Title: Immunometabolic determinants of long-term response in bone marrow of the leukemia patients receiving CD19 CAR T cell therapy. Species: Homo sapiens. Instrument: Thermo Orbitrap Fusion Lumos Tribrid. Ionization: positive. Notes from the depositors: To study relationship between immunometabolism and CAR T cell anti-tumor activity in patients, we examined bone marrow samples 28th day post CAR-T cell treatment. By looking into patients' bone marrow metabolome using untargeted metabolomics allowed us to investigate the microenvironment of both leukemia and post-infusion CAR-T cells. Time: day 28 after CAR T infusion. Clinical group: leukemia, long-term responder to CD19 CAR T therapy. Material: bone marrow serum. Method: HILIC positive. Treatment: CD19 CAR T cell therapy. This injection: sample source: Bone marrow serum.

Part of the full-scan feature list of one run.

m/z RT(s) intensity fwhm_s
338.342 2 1.1e6 3
535.884 2 9.9e5 2
149.023 2 7.7e5 2
255.084 2 6.7e5 3
114.066 2 6.6e5 35
136.062 2 5.7e5 2
163.133 2 5.6e5 2
98.984 2 4.8e5 2
89.035 2 4.7e5 2
327.008 2 4.7e5 2
111.092 2 4.5e5 3
533.885 2 4.5e5 2
126.091 2 3.9e5 3
152.071 2 3.6e5 14
329.006 2 3.4e5 2
84.044 2 3.3e5 2
88.051 2 3.2e5 2
250.988 2 3.1e5 2
120.081 2 3.0e5 4
102.091 2 3.0e5 6
86.060 2 2.8e5 3
101.071 2 2.8e5 2
112.087 2 2.5e5 3
99.092 2 2.5e5 2
256.264 2 2.5e5 4
282.279 2 2.4e5 3
85.076 2 2.4e5 2
209.117 2 2.3e5 5
371.101 2 2.3e5 3
161.096 2 2.3e5 3
158.154 2 2.2e5 8
227.128 2 1.9e5 2
274.092 2 1.9e5 4
116.082 2 1.8e5 2
194.118 3 1.3e6 54
271.014 3 1.0e6 3
276.196 3 9.3e5 3
253.105 3 9.1e5 49
311.186 3 7.6e5 3
102.128 3 7.2e5 15
